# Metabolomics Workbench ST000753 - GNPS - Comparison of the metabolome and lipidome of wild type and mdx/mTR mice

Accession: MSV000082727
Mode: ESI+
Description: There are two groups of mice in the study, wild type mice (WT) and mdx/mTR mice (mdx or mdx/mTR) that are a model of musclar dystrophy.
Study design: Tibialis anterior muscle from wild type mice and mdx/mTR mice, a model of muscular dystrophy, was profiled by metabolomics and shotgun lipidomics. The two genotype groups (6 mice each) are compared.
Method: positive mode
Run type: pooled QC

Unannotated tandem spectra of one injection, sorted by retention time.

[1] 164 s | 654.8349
mz: [337.0243, 393.0883, 469.1186, 525.1786, 581.2432, 582.2457, 637.3077, 638.3099]
height: [3, 3, 2, 12, 43, 4, 100, 16]

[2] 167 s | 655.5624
mz: [525.1824, 526.1855, 581.2452, 582.2479, 638.3115, 655.5650]
height: [2, 6, 5, 31, 100, 10]

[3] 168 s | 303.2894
mz: [163.0739, 285.2094]
height: [76, 100]

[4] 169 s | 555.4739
mz: [59.0624, 223.0629, 224.0655, 268.0021, 355.0723, 356.0697, 371.1039, 372.1009, 538.1562, 555.4715]
height: [10, 9, 9, 8, 15, 32, 20, 46, 8, 100]

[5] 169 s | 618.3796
mz: [88.0773, 88.1127, 337.2312, 337.2457, 338.2395, 340.2478, 340.2671, 400.1865, 531.2761, 618.3733]
height: [1, 22, 3, 1, 4, 1, 1, 1, 6, 100]

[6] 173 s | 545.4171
mz: [165.0315, 183.0456, 229.0000, 379.1238, 435.1647, 435.1871, 492.4416, 527.4089, 543.7074, 545.4179]
height: [2, 2, 6, 2, 8, 3, 3, 3, 2, 100]

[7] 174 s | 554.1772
mz: [207.0313, 223.0628, 266.9991, 281.0512, 297.0813, 355.0705, 371.1017, 519.1392, 537.1490, 554.1774]
height: [9, 28, 17, 21, 7, 74, 100, 6, 13, 29]

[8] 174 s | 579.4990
mz: [301.1400, 543.4707, 561.4824, 579.5001]
height: [100, 4, 8, 27]

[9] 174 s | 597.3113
mz: [59.0627, 281.2525, 317.2667, 455.1290, 544.4675, 561.4821, 562.4720, 579.4330, 579.4993, 597.3085]
height: [11, 2, 2, 2, 1, 2, 1, 1, 3, 100]

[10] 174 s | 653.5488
mz: [59.0624, 59.0864, 117.1018, 219.1797, 517.4374, 580.2331, 636.2755, 636.3051, 653.5424]
height: [9, 1, 1, 1, 1, 3, 4, 8, 100]

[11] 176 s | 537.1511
mz: [207.0293, 223.0647, 266.9991, 281.0516, 326.9709, 355.0695, 371.1035, 445.1260, 477.2473, 519.1367]
height: [4, 17, 26, 21, 5, 81, 100, 5, 17, 8]

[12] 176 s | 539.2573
mz: [107.0499, 159.0794, 175.0149, 184.0741, 231.0786, 357.0683, 371.0971, 373.1007, 483.1875, 539.2565]
height: [4, 22, 7, 11, 9, 9, 5, 10, 7, 100]

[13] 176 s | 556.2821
mz: [223.0638, 283.0478, 355.0704, 356.0707, 357.0690, 371.1025, 372.1022, 373.0996, 539.1456, 539.2563]
height: [18, 14, 23, 16, 61, 39, 29, 100, 17, 38]

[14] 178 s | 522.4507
mz: [184.0739, 279.2346, 403.3555, 445.4023, 469.3909, 469.4153, 481.3636, 487.4089, 504.3550, 505.4289]
height: [36, 6, 8, 6, 17, 33, 7, 39, 8, 100]

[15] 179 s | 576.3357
mz: [119.0845, 184.0751, 280.1558, 404.3510, 434.1566, 465.0018, 531.2755, 558.4501, 558.4639, 576.3351]
height: [22, 6, 6, 7, 18, 11, 73, 7, 17, 100]

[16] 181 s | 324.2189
mz: [149.0226, 167.9890, 205.0888, 242.2524, 279.0863, 279.1545, 324.2231]
height: [31, 5, 14, 8, 9, 22, 100]

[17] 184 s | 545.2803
mz: [133.1124, 165.0302, 183.0402, 229.0022, 273.1849, 321.2310, 379.1094, 435.1720, 545.2841]
height: [2, 4, 11, 27, 3, 2, 11, 100, 61]

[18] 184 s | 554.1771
mz: [207.0333, 223.0625, 266.9987, 281.0516, 297.0841, 355.0714, 371.1023, 519.1386, 537.1519, 554.1739]
height: [7, 24, 15, 19, 6, 61, 100, 6, 10, 29]

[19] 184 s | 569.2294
mz: [59.0615, 431.2083, 465.2629, 498.4512, 516.4319, 516.4495, 534.4470, 534.4661, 552.4768, 569.2264]
height: [3, 2, 4, 3, 2, 2, 5, 6, 7, 100]

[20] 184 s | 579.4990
mz: [301.1410, 543.4827, 561.4885]
height: [100, 2, 11]

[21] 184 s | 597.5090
mz: [219.1737, 281.2470, 301.1403, 429.3647, 544.4847, 561.4855, 562.4904, 579.5026, 580.3722, 580.4990]
height: [100, 6, 3, 3, 5, 5, 17, 13, 7, 10]

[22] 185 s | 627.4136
mz: [59.0633, 219.1741, 301.1498, 433.3743, 433.3888, 434.3715, 434.3978, 610.3682, 610.4004, 610.4304]
height: [8, 100, 15, 8, 11, 6, 14, 7, 23, 16]

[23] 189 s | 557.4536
mz: [358.0722, 371.2270, 372.1010, 373.0994, 374.0971, 521.4414, 522.4240, 539.4403, 540.4370, 557.4568]
height: [3, 3, 7, 7, 7, 3, 3, 5, 3, 100]

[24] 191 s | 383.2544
mz: [301.1433, 323.2248, 324.2282, 341.2398, 383.2519]
height: [7, 100, 2, 4, 82]

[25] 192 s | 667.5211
mz: [309.2099, 323.2274, 327.2214, 383.2475, 607.4967, 625.5020, 667.5177]
height: [15, 9, 1, 3, 11, 1, 100]

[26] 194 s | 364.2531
mz: [95.0864, 253.2569, 254.2559, 255.2580, 273.2704, 323.2252, 327.2900, 329.2955, 346.3020, 347.3049]
height: [3, 4, 4, 10, 4, 100, 7, 64, 4, 46]

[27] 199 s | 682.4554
mz: [59.0621, 353.1797, 581.2831, 622.1890, 622.4548, 637.3374, 664.4074, 665.3269, 665.3848, 682.4537]
height: [6, 3, 3, 1, 2, 12, 3, 16, 2, 100]

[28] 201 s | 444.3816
mz: [59.0627, 185.1169, 324.2182, 335.3037, 363.2930, 381.3716, 409.3766, 427.3578, 427.3736, 444.3766]
height: [26, 8, 10, 7, 10, 29, 23, 14, 14, 100]

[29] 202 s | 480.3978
mz: [88.1121, 89.1166, 167.9943, 177.0975, 338.2047, 427.3668, 445.3705, 462.2627, 463.3834, 480.4022]
height: [48, 14, 16, 4, 6, 5, 6, 4, 21, 100]

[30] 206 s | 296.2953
mz: [121.0272, 149.0229, 205.0856, 279.1599, 296.2952]
height: [3, 100, 18, 25, 15]

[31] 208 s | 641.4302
mz: [59.0624, 219.1717, 280.2299, 301.1415, 361.2302, 361.2475, 363.2469, 363.2809, 458.3848, 581.3519]
height: [21, 100, 21, 64, 33, 31, 27, 33, 18, 36]

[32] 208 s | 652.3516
mz: [88.1123, 261.1036, 489.1543, 592.3942, 596.2961, 617.2004, 634.0911, 635.3055, 635.3890, 652.3592]
height: [14, 1, 4, 1, 3, 1, 2, 3, 2, 100]

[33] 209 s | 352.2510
mz: [59.0615, 74.0960, 157.0923, 335.2868, 352.2470]
height: [3, 100, 6, 18, 62]

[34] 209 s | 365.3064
mz: [88.1129, 149.0211, 242.9691, 304.9378, 320.2919, 320.3051, 333.2830, 347.3319, 365.3026]
height: [1, 9, 3, 6, 13, 12, 21, 7, 100]

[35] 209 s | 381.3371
mz: [59.0622, 60.0831, 102.1288, 103.0881, 103.1327, 172.9446, 280.1448, 349.2998, 349.3102, 364.3007]
height: [10, 5, 100, 11, 44, 7, 6, 14, 19, 24]

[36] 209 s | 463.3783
mz: [177.0906, 381.3116, 403.3121, 417.3755, 422.2251, 427.3624, 431.3721, 445.3721, 445.4029, 463.3732]
height: [4, 2, 5, 7, 3, 3, 5, 21, 4, 100]

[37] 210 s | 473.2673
mz: [59.0627, 301.1309, 392.3263, 413.2657, 414.2815, 415.2660, 415.2876, 420.3870, 424.3391, 473.2630]
height: [11, 1, 2, 19, 4, 2, 1, 3, 1, 100]

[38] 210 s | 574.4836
mz: [149.0232, 205.0843, 277.2195, 279.1601, 279.2339, 460.3475, 521.4238, 539.4478, 557.4561, 574.4764]
height: [34, 27, 18, 100, 15, 10, 10, 11, 71, 95]

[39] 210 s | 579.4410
mz: [301.1400, 561.4867, 561.5094, 579.4409]
height: [100, 8, 4, 35]

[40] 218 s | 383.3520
mz: [67.0558, 81.0688, 109.1010, 127.1108, 163.1499, 301.1410, 323.2263, 333.3119, 339.0046, 365.3367]
height: [10, 4, 59, 12, 4, 100, 5, 5, 4, 25]

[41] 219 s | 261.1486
mz: [54.9881, 98.9759, 99.9783, 144.9297, 158.9955, 159.0322, 159.9963, 200.9287, 201.0157, 201.0688]
height: [17, 100, 33, 18, 61, 85, 56, 42, 32, 42]

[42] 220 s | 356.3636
mz: [59.0626, 88.1128, 161.0922, 298.3134, 321.3075, 338.3452, 339.2505, 339.2902, 339.3262, 356.3593]
height: [71, 7, 4, 6, 7, 9, 7, 6, 88, 100]

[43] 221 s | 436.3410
mz: [133.0882, 149.0229, 167.0354, 217.0559, 279.1607, 377.1291, 391.2849, 419.2668, 419.3759, 436.3456]
height: [1, 20, 3, 2, 5, 6, 24, 1, 15, 100]

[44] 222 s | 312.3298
mz: [57.0785, 59.0487, 149.0264, 205.0970, 221.1178, 256.2680, 277.2148, 294.2476, 295.1920, 312.3254]
height: [2, 2, 3, 2, 3, 16, 4, 2, 13, 100]

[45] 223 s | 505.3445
mz: [59.0633, 133.0837, 145.1060, 227.0390, 447.3829, 470.3524, 470.3782, 488.2924, 496.8860, 505.3404]
height: [10, 2, 2, 2, 4, 13, 5, 5, 2, 100]

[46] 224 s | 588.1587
mz: [135.0623, 326.9650, 403.0336, 415.0390, 477.0553, 481.0800, 493.0872, 553.1226, 571.1345, 588.1614]
height: [32, 64, 19, 69, 100, 18, 29, 26, 25, 53]

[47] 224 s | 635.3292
mz: [163.1140, 219.1745, 271.2080, 297.1267, 361.0938, 467.1422, 523.2070, 579.2622, 579.2841, 635.3286]
height: [2, 4, 2, 1, 4, 4, 16, 15, 4, 100]

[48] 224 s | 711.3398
mz: [59.0619, 135.0570, 136.0677, 433.3706, 538.0228, 538.0414, 600.0311, 616.0847, 651.3638, 711.3422]
height: [15, 7, 10, 11, 48, 12, 38, 11, 46, 100]

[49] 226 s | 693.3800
mz: [59.0625, 301.1399, 302.1441, 303.1476, 413.2713, 414.2719, 415.2769, 633.3134, 633.4434, 693.3869]
height: [3, 6, 7, 4, 10, 18, 17, 1, 2, 100]

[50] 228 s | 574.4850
mz: [149.0224, 205.0845, 277.2169, 279.1599, 279.2317, 487.3786, 521.4282, 539.4505, 557.4525, 574.4826]
height: [39, 33, 13, 100, 11, 5, 4, 8, 77, 100]

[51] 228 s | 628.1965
mz: [223.0637, 266.9999, 281.0518, 341.0190, 355.0709, 371.1020, 429.0900, 445.1213, 593.1577, 628.1970]
height: [28, 18, 19, 18, 88, 100, 18, 33, 11, 57]

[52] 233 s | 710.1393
mz: [100.1120, 135.0620, 197.0755, 525.0231, 537.0259, 599.0379, 615.0639, 650.1202, 675.1104, 710.1492]
height: [15, 19, 11, 11, 100, 47, 32, 16, 18, 59]

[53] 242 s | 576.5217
mz: [137.1324, 209.1535, 261.2222, 279.2318, 447.3479, 523.4520, 541.4628, 559.4722]
height: [2, 2, 2, 69, 4, 5, 12, 100]

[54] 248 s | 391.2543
mz: [57.0721, 71.0870, 113.1326, 149.0231, 167.0338, 261.1493, 279.1598]
height: [2, 4, 3, 100, 16, 3, 10]

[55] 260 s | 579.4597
mz: [301.1413, 515.4827, 543.4800, 544.4801, 561.4877, 562.4914, 579.4597]
height: [74, 2, 8, 5, 9, 13, 100]

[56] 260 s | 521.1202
mz: [207.0336, 209.0060, 223.0624, 281.0507, 297.0795, 299.0631, 341.0207, 400.9725, 503.1186, 521.1173]
height: [40, 4, 68, 100, 11, 16, 3, 4, 4, 48]

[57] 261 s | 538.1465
mz: [207.0319, 223.0627, 225.0433, 281.0511, 297.0820, 299.0626, 503.1021, 503.1264, 521.1191, 538.1409]
height: [39, 100, 4, 84, 13, 19, 7, 3, 53, 54]

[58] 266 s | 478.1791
mz: [88.0785, 88.1123, 266.9954, 281.0490, 297.0851, 336.1848, 355.0749, 371.1058, 418.1480, 478.1853]
height: [4, 100, 3, 6, 4, 4, 10, 10, 5, 4]

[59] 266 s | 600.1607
mz: [207.0326, 223.0641, 281.0498, 400.9819, 415.0469, 477.0669, 489.0548, 493.0931, 505.0887, 565.0664]
height: [9, 14, 9, 100, 30, 16, 99, 13, 32, 17]

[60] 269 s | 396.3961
mz: [59.0624, 118.1218, 121.1018, 187.9158, 295.2006, 321.2929, 351.3618, 396.3949]
height: [56, 2, 2, 1, 5, 6, 3, 100]

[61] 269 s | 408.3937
mz: [71.0871, 113.1318, 149.0226, 167.0336, 261.1483, 279.1603, 391.2839, 408.3990]
height: [3, 4, 100, 17, 5, 11, 76, 5]

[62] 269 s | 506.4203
mz: [88.1135, 116.1406, 377.1017, 377.1777, 377.1971, 419.3345, 433.2461, 489.2144, 489.3092, 506.4128]
height: [55, 6, 7, 10, 5, 5, 5, 22, 8, 100]

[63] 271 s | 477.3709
mz: [59.0624, 215.1415, 223.0513, 271.2055, 279.1151, 305.0351, 335.1761, 361.0965, 417.1599, 477.3730]
height: [4, 7, 10, 12, 18, 12, 44, 28, 100, 15]

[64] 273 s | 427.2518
mz: [164.9862, 178.9991, 179.0109, 180.9789, 194.9950, 247.0647, 261.0891, 409.3804, 410.3824, 427.2574]
height: [11, 13, 4, 3, 4, 13, 6, 5, 3, 100]

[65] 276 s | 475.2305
mz: [147.0199, 148.0223, 335.1748, 361.0925, 362.0971, 363.0982, 417.1551, 418.1589, 419.1654, 475.2259]
height: [7, 4, 3, 5, 5, 8, 6, 34, 100, 84]

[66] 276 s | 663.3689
mz: [400.9918, 401.9951, 490.0715, 509.1808, 568.1080, 605.3241, 621.3000, 622.2980, 646.1497, 663.3731]
height: [6, 5, 6, 4, 6, 4, 4, 7, 3, 100]

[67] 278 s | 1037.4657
mz: [335.1761, 417.1566, 509.1848, 565.2485, 621.3115, 1037.4622]
height: [3, 22, 7, 12, 100, 75]

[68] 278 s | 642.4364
mz: [385.2953, 487.3471, 505.3509, 512.1937, 513.1976, 568.2445, 569.2588, 625.3200, 625.4126, 642.4380]
height: [10, 5, 10, 8, 11, 4, 12, 100, 18, 17]

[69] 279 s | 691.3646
mz: [71.0623, 184.0762, 301.1439, 301.1620, 413.2671, 643.2813, 643.3139, 691.3646]
height: [14, 3, 7, 1, 27, 1, 1, 100]

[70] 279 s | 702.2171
mz: [223.0626, 266.9981, 281.0514, 341.0182, 355.0708, 371.1021, 429.0900, 445.1207, 667.1769, 702.2151]
height: [17, 12, 20, 29, 69, 71, 52, 50, 17, 100]

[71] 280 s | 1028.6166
mz: [391.2847, 509.1856, 565.2477, 621.3108, 638.3387, 1028.6169]
height: [3, 4, 7, 100, 46, 13]

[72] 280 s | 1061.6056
mz: [441.2953, 643.2943, 1061.6041]
height: [25, 58, 100]

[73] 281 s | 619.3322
mz: [501.3275, 509.1795, 619.3301]
height: [28, 29, 100]

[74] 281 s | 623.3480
mz: [223.0525, 280.1189, 336.1814, 337.1843, 454.1292, 455.1298, 510.1912, 511.1937, 566.2521, 567.2567]
height: [14, 13, 13, 11, 20, 25, 54, 100, 23, 85]

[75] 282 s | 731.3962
mz: [111.0549, 111.0919, 184.0722, 463.3181, 621.2877, 621.3369, 673.5260, 713.4700, 713.5044, 731.3956]
height: [1, 52, 9, 1, 7, 1, 3, 7, 11, 100]

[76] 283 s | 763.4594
mz: [143.1177, 143.1531, 356.0688, 621.3021, 622.4906, 643.2932, 703.2979, 721.2985, 722.2407, 763.4544]
height: [15, 100, 3, 8, 4, 6, 44, 7, 4, 67]

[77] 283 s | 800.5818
mz: [184.0729, 782.5684, 800.5785]
height: [20, 100, 66]

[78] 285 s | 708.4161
mz: [88.1129, 621.3112, 706.1593, 708.4162]
height: [46, 1, 3, 100]

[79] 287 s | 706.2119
mz: [357.0691, 373.1015, 374.1012, 375.0984, 431.0870, 433.0868, 447.1183, 449.1173, 671.1749, 706.2070]
height: [14, 16, 7, 8, 10, 8, 11, 9, 10, 100]

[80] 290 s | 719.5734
mz: [184.0730, 301.1416, 441.2989, 465.3468, 701.5635, 719.5719]
height: [27, 5, 14, 5, 3, 100]

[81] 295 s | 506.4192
mz: [88.1127, 281.0531, 399.1299, 400.3668, 404.3612, 418.3783, 428.3614, 445.3679, 446.3737, 489.3279]
height: [100, 4, 27, 4, 11, 23, 7, 4, 28, 7]

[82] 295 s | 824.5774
mz: [184.0733, 806.5709, 824.5822]
height: [14, 73, 100]

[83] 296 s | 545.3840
mz: [59.0630, 219.0639, 441.3670, 467.3502, 485.3600, 527.3637, 527.3952, 527.4696, 545.3864]
height: [2, 2, 6, 7, 100, 4, 3, 3, 88]

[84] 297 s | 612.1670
mz: [207.0305, 223.0652, 266.9992, 281.0512, 297.0825, 355.0710, 371.1017, 373.0884, 595.1412, 612.1667]
height: [11, 18, 11, 85, 33, 84, 38, 8, 13, 100]

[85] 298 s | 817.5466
mz: [179.1062, 219.1754, 470.2268, 526.2908, 582.3548, 632.3299, 688.3950, 744.4551, 800.5283, 817.5482]
height: [9, 16, 6, 4, 6, 8, 18, 5, 11, 100]

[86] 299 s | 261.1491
mz: [59.0667, 98.9749, 98.9970, 140.0026, 158.9900, 159.0340, 160.0069, 201.0594, 220.0565, 244.1290]
height: [6, 100, 4, 43, 29, 15, 10, 5, 17, 6]

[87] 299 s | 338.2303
mz: [57.0716, 59.0624, 60.0665, 60.0832, 100.0756, 109.1045, 111.1157, 198.1888, 303.3085, 321.3142]
height: [7, 100, 8, 26, 7, 9, 8, 7, 26, 34]

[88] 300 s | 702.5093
mz: [184.0718, 223.0678, 281.0504, 341.0140, 355.0707, 371.1022, 429.0890, 445.1235, 667.1924, 702.5056]
height: [20, 4, 6, 5, 15, 13, 11, 14, 5, 100]

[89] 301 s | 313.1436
mz: [91.0547, 121.0356, 149.0209, 205.0825, 212.1319, 239.0672, 281.2526, 296.1974, 296.2307, 313.1445]
height: [71, 3, 100, 45, 4, 4, 5, 21, 5, 59]

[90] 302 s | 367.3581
mz: [88.0748, 88.1129, 89.0732, 89.1162, 149.1363, 285.2950, 317.3185, 322.3132, 349.3494]
height: [4, 100, 2, 31, 4, 4, 4, 9, 5]

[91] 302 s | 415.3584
mz: [119.0838, 135.0801, 151.0747, 177.0881, 191.1057, 205.1196, 341.3043, 397.3533, 398.3753, 415.3586]
height: [11, 7, 39, 21, 16, 16, 17, 6, 6, 100]

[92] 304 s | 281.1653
mz: [121.0262, 122.0315, 123.0313, 149.0222, 150.0262, 151.0285, 205.0846, 206.0852, 207.0907, 281.1658]
height: [3, 5, 3, 62, 89, 100, 6, 10, 23, 35]

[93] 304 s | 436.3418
mz: [149.0212, 167.0340, 261.0466, 377.1204, 391.2791, 419.1752, 419.2762, 419.3101, 419.3748, 436.3426]
height: [46, 11, 10, 15, 29, 15, 12, 45, 20, 100]

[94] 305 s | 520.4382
mz: [88.1128, 102.1258, 184.0741, 386.3065, 502.3668, 503.2402, 503.3126, 503.3786, 503.4142, 520.4362]
height: [44, 9, 7, 3, 4, 8, 24, 3, 4, 100]

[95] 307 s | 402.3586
mz: [59.0677, 101.0640, 111.0472, 115.0734, 129.0558, 143.0695, 353.3087, 385.3017, 385.3290, 402.3602]
height: [6, 13, 15, 8, 18, 26, 48, 5, 100, 48]

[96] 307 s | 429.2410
mz: [59.0634, 137.0963, 165.0900, 179.1000, 205.1257, 268.2666, 383.3344, 429.2380]
height: [4, 4, 91, 5, 10, 3, 3, 100]

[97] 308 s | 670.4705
mz: [119.0844, 239.2386, 385.2969, 501.3562, 519.3717, 519.3953, 617.5122, 653.4492, 653.5049, 653.5253]
height: [13, 9, 30, 22, 35, 5, 10, 100, 10, 6]

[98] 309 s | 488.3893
mz: [109.1031, 127.1096, 299.2368, 327.2513, 418.1573, 428.3653, 453.3506, 453.4012, 471.3455, 471.4175]
height: [3, 12, 5, 100, 8, 10, 7, 7, 3, 5]

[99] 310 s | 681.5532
mz: [468.4769, 492.4723, 492.5002, 498.4870, 509.1833, 565.2462, 621.3105, 622.4780, 664.4492, 681.5544]
height: [1, 1, 1, 11, 1, 1, 8, 28, 1, 100]

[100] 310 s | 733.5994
mz: [184.0728, 675.5454, 733.5973]
height: [22, 100, 23]

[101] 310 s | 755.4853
mz: [184.0744, 514.4610, 572.5016, 638.4474, 696.5021, 697.5256, 755.4869]
height: [2, 8, 3, 18, 1, 48, 100]

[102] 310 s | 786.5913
mz: [184.0724, 185.0772, 697.5223, 698.5370, 728.5226, 728.5699, 751.1981, 751.2418, 768.5869, 786.5996]
height: [12, 1, 1, 1, 21, 1, 1, 2, 10, 100]

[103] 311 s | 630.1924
mz: [207.0338, 223.0640, 267.0004, 281.0539, 297.0804, 341.0192, 355.0700, 371.1011, 571.3753, 630.1900]
height: [6, 18, 11, 15, 7, 7, 64, 72, 20, 100]

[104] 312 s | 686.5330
mz: [149.0225, 167.0320, 184.0712, 205.0857, 279.1606, 391.2851, 408.3215, 638.4587, 675.5456, 686.5303]
height: [31, 7, 8, 7, 33, 100, 6, 10, 29, 24]

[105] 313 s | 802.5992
mz: [184.0726, 784.5898, 802.5960]
height: [18, 100, 84]

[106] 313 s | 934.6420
mz: [471.2411, 527.2982, 581.2366, 619.3024, 637.3026, 693.3678, 731.4145, 749.4329, 805.4934, 934.6462]
height: [3, 4, 6, 2, 5, 10, 5, 14, 5, 100]

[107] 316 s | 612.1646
mz: [207.0315, 223.0634, 281.0515, 297.0830, 299.0620, 355.0711, 371.1020, 373.0816, 595.1390, 612.1660]
height: [13, 29, 100, 66, 11, 90, 6, 9, 30, 73]

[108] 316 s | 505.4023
mz: [59.0618, 115.0897, 403.3522, 445.3877, 487.4530, 505.4072]
height: [25, 1, 8, 16, 9, 100]

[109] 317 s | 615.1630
mz: [281.0511, 282.0512, 283.0493, 298.0845, 299.0802, 356.0698, 357.0675, 358.0683, 598.1378, 615.1593]
height: [17, 19, 22, 14, 15, 18, 18, 24, 19, 100]

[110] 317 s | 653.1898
mz: [59.0625, 119.0852, 265.0561, 413.2700, 585.1745, 597.3258, 618.5055, 636.3993, 653.1857]
height: [22, 5, 3, 2, 5, 15, 1, 13, 100]

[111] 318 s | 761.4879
mz: [184.0722, 185.0761, 219.1722, 632.3354, 664.4741, 702.5624, 703.5651, 723.5410, 731.5368, 744.4640]
height: [18, 5, 10, 3, 5, 15, 100, 13, 4, 4]

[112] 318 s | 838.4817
mz: [184.0713, 355.0695, 778.4866, 779.5377, 780.5417, 803.1506, 803.1805, 820.5887, 820.6224, 838.4882]
height: [10, 5, 7, 10, 63, 5, 7, 7, 13, 100]

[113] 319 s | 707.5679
mz: [429.2363, 494.4882, 500.4917, 518.4885, 524.5031, 648.4949, 707.5715]
height: [1, 1, 1, 1, 11, 21, 100]

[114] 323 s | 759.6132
mz: [184.0726, 701.5586]
height: [25, 100]

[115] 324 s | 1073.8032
mz: [453.3384, 540.4767, 643.3306, 664.4553, 664.4779, 665.4510, 675.4247, 723.5413, 724.5481, 1073.7893]
height: [5, 7, 4, 5, 6, 9, 4, 100, 6, 18]

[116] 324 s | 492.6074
mz: [59.0638, 101.1067, 102.1281, 149.0216, 391.2792, 419.2412, 429.3565, 429.3839, 475.2857, 475.3062]
height: [3, 3, 100, 4, 4, 3, 3, 6, 3, 4]

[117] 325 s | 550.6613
mz: [59.0616, 165.0884, 239.1507, 301.1454, 318.1159, 449.3441, 490.2463, 514.4789, 515.3645, 550.6677]
height: [21, 9, 9, 5, 5, 6, 7, 6, 9, 100]

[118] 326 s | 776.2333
mz: [281.0517, 297.0832, 341.0191, 355.0710, 371.1022, 429.0901, 445.1215, 503.1093, 741.1982, 776.2341]
height: [38, 17, 32, 73, 94, 52, 57, 39, 42, 100]
